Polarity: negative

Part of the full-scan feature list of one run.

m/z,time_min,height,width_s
408.048,9.04,1.0e5,10
161.046,9.04,8.3e4,9
348.051,9.04,8.2e4,10
230.998,9.04,7.1e4,6
426.071,9.04,6.9e4,16
96.009,9.04,6.1e4,13
245.007,9.04,5.6e4,10
369.032,9.04,5.6e4,3
343.029,9.04,5.6e4,6
270.946,9.04,4.4e4,4
425.087,9.04,4.3e4,10
229.013,9.04,3.6e4,3
246.020,9.06,5.4e4,15
698.084,9.07,8.1e4,9
406.044,9.07,7.5e4,12
172.026,9.07,7.4e4,12
262.065,9.07,7.3e4,13
378.049,9.07,5.5e4,9
426.058,9.07,5.1e4,7
249.062,9.07,4.8e4,4
409.064,9.07,4.5e4,13
436.081,9.07,3.9e4,10
405.049,9.07,3.5e4,19
235.171,9.07,3.5e4,4
371.084,9.09,1.4e5,6
397.026,9.09,5.4e4,6
121.030,9.09,3.6e5,32
193.024,9.09,2.3e5,27
382.066,9.09,2.0e5,22
321.081,9.09,1.5e5,15
232.984,9.09,1.4e5,6
327.034,9.09,1.4e5,6
461.075,9.09,1.2e5,10
251.078,9.09,9.9e4,6
407.028,9.09,9.7e4,11
320.076,9.09,8.1e4,7
363.056,9.09,6.8e4,9
280.983,9.09,5.8e4,6
229.036,9.09,5.8e4,7
327.018,9.09,5.7e4,6
246.034,9.09,5.6e4,9
477.070,9.09,3.8e4,9
278.003,9.09,3.7e4,4
279.073,9.09,3.5e4,6
341.073,9.11,3.0e5,9
346.057,9.11,3.0e5,10
278.999,9.11,1.6e5,6
389.035,9.11,1.1e5,7
364.042,9.11,7.0e4,6
367.077,9.11,4.8e4,7
356.032,9.11,4.3e4,9
395.054,9.11,4.1e4,9
344.074,9.11,3.8e4,6
587.050,9.11,3.5e4,6
145.062,9.12,4.4e5,6
540.053,9.12,4.4e5,8
392.053,9.12,4.1e5,11
148.033,9.12,3.8e5,31
218.031,9.12,3.1e5,28
277.057,9.12,3.0e5,27
449.075,9.12,1.8e5,8
360.027,9.12,1.6e5,7
153.020,9.12,1.5e5,9
441.089,9.12,1.3e5,7
390.999,9.12,1.2e5,6
407.045,9.12,9.8e4,7
551.071,9.12,8.3e4,10
453.089,9.12,7.1e4,6
542.048,9.12,6.4e4,6
234.981,9.12,6.3e4,6
448.079,9.12,6.3e4,7
471.027,9.12,6.1e4,6
411.079,9.12,5.8e4,4
330.980,9.12,5.8e4,4
263.041,9.12,5.6e4,6
445.080,9.14,9.1e4,9
421.064,9.14,6.2e4,9
335.009,9.14,5.4e4,9
367.029,9.14,4.6e4,9
507.081,9.14,3.4e4,13
392.065,9.14,3.9e5,9
210.034,9.14,3.5e5,22
390.049,9.14,3.2e5,8
119.035,9.14,3.0e5,15
350.063,9.14,2.9e5,10
357.028,9.14,2.5e5,8
345.028,9.14,2.3e5,7
479.086,9.14,1.9e5,7
392.037,9.14,1.9e5,15
429.049,9.14,1.8e5,4
238.979,9.14,1.6e5,13
233.067,9.14,1.5e5,7
338.087,9.14,1.3e5,4
256.237,9.14,1.3e5,4
576.033,9.14,1.3e5,4
373.058,9.14,1.2e5,4
391.068,9.14,1.2e5,8
471.099,9.14,1.1e5,4
277.145,9.14,1.0e5,4
295.068,9.14,1.0e5,7
